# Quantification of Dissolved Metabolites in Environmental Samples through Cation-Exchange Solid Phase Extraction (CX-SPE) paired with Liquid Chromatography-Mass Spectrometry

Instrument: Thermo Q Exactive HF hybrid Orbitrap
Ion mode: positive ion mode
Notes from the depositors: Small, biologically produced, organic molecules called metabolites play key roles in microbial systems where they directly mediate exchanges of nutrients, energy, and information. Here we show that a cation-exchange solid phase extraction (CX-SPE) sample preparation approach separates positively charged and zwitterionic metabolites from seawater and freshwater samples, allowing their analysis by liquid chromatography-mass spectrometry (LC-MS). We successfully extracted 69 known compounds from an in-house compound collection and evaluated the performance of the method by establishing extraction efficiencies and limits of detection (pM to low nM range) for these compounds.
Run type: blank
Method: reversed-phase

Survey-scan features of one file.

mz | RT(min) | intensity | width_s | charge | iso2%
188.563 | 9.16 | 3.7e5 | 4 | - | -
261.149 | 9.18 | 1.0e5 | 3 | - | -
229.123 | 9.18 | 8.0e4 | 4 | - | -
124.041 | 9.18 | 1.1e5 | 8 | - | -
103.038 | 9.19 | 1.1e5 | 64 | - | -
339.153 | 9.19 | 4.1e5 | 4 | 1 | -
331.133 | 9.20 | 2.4e5 | 5 | 1 | -
295.191 | 9.20 | 1.6e5 | 4 | - | -
303.159 | 9.20 | 1.2e5 | 3 | - | -
448.218 | 9.20 | 3.6e5 | 3 | 1 | -
476.250 | 9.20 | 1.5e5 | 3 | 1 | -
431.192 | 9.20 | 1.2e5 | 4 | 1 | -
440.171 | 9.21 | 2.1e5 | 5 | - | -
289.176 | 9.21 | 9.4e4 | 5 | - | -
453.174 | 9.22 | 9.0e4 | 4 | - | -
188.564 | 9.23 | 3.9e5 | 4 | - | -
247.170 | 9.23 | 2.9e5 | 4 | 1 | -
269.117 | 9.23 | 1.6e5 | 3 | - | -
251.107 | 9.23 | 1.4e5 | 3 | - | -
253.086 | 9.24 | 1.6e5 | 4 | - | -
216.096 | 9.26 | 1.2e5 | 63 | - | -
289.144 | 9.28 | 1.3e5 | 6 | 1 | -
188.564 | 9.31 | 3.7e5 | 5 | - | -
460.195 | 9.31 | 1.4e5 | 6 | - | -
124.041 | 9.32 | 1.3e5 | 11 | - | -
259.133 | 9.33 | 8.4e4 | 4 | - | -
272.259 | 9.35 | 4.8e5 | 4 | 1 | -
498.176 | 9.35 | 1.4e5 | 5 | 1 | -
102.092 | 9.36 | 1.9e5 | 2 | - | -
304.191 | 9.37 | 2.0e5 | 4 | 1 | -
253.122 | 9.38 | 4.3e5 | 3 | 1 | -
247.170 | 9.40 | 2.0e5 | 5 | 1 | -
255.138 | 9.41 | 8.0e4 | 3 | - | -
303.159 | 9.41 | 7.9e4 | 3 | - | -
348.217 | 9.41 | 3.5e5 | 3 | 1 | -
222.583 | 9.42 | 2.8e5 | 3 | 2 | -
305.115 | 9.42 | 1.7e5 | 3 | 1 | -
237.128 | 9.43 | 5.3e5 | 3 | 1 | -
382.057 | 9.43 | 5.0e5 | 4 | 1 | 9
328.191 | 9.43 | 2.2e5 | 3 | 1 | -
170.096 | 9.43 | 1.1e5 | 8 | - | -
202.070 | 9.43 | 1.0e5 | 3 | 2 | -
288.253 | 9.45 | 2.7e5 | 4 | 1 | -
301.180 | 9.45 | 2.5e5 | 3 | 1 | -
91.030 | 9.45 | 8.8e4 | 85 | - | -
392.243 | 9.46 | 3.1e5 | 3 | 1 | -
278.248 | 9.46 | 2.5e5 | 10 | 1 | -
472.212 | 9.46 | 1.3e5 | 4 | 1 | -
294.210 | 9.46 | 1.2e5 | 2 | - | -
437.175 | 9.46 | 1.1e5 | 4 | 1 | -
266.179 | 9.46 | 1.1e5 | 3 | - | -
205.593 | 9.46 | 8.7e4 | 4 | - | -
488.226 | 9.46 | 2.7e5 | 6 | 1 | -
124.041 | 9.46 | 1.1e5 | 8 | - | -
111.021 | 9.47 | 3.8e5 | 2 | - | -
102.092 | 9.47 | 2.1e5 | 7 | - | -
111.021 | 9.49 | 4.0e5 | 2 | - | -
436.270 | 9.50 | 1.3e5 | 3 | - | -
410.052 | 9.51 | 1.0e5 | 4 | 1 | -
410.160 | 9.51 | 8.3e4 | 4 | - | -
173.030 | 9.52 | 5.0e5 | 491 | - | -
265.180 | 9.52 | 9.7e4 | 4 | - | -
103.032 | 9.52 | 2.3e5 | 357 | - | -
102.092 | 9.53 | 2.0e5 | 3 | - | -
91.030 | 9.53 | 9.2e4 | 7 | - | -
315.196 | 9.55 | 1.8e5 | 4 | 1 | -
430.202 | 9.56 | 2.4e5 | 4 | 1 | -
223.064 | 9.56 | 8.6e4 | 3 | - | -
259.133 | 9.57 | 1.9e5 | 3 | - | -
267.091 | 9.57 | 1.2e5 | 4 | 2 | -
568.349 | 9.57 | 8.2e4 | 3 | 1 | -
437.194 | 9.58 | 4.0e5 | 3 | 1 | -
514.317 | 9.58 | 3.3e5 | 3 | 1 | -
119.086 | 9.58 | 1.5e5 | 3 | - | -
247.596 | 9.58 | 1.5e5 | 3 | 2 | -
612.375 | 9.58 | 9.9e4 | 3 | 1 | -
281.139 | 9.58 | 9.4e4 | 3 | - | -
214.253 | 9.58 | 9.3e4 | 5 | - | -
109.522 | 9.58 | 1.7e5 | 407 | - | -
268.110 | 9.58 | 1.3e5 | 3 | 2 | -
141.014 | 9.58 | 1.0e5 | 285 | - | -
453.168 | 9.58 | 8.2e4 | 3 | - | -
279.138 | 9.59 | 9.7e4 | 3 | - | -
303.196 | 9.59 | 1.0e5 | 3 | - | -
656.401 | 9.59 | 8.4e4 | 2 | - | -
188.564 | 9.60 | 3.6e5 | 16 | - | -
440.171 | 9.60 | 1.1e5 | 4 | - | -
222.584 | 9.61 | 3.4e5 | 3 | 2 | -
251.164 | 9.61 | 1.9e5 | 3 | 1 | -
102.092 | 9.62 | 2.0e5 | 7 | - | -
140.021 | 9.63 | 4.9e5 | 363 | - | -
402.109 | 9.63 | 1.4e5 | 3 | - | -
277.216 | 9.63 | 9.5e4 | 6 | - | -
380.186 | 9.63 | 7.7e4 | 4 | - | -
352.155 | 9.64 | 1.1e5 | 4 | 1 | -
534.255 | 9.64 | 2.5e5 | 3 | 1 | -
297.073 | 9.64 | 1.8e5 | 5 | 1 | -
517.229 | 9.65 | 9.2e4 | 3 | - | -
562.286 | 9.65 | 8.5e4 | 3 | - | -
317.211 | 9.67 | 2.9e5 | 4 | 1 | -
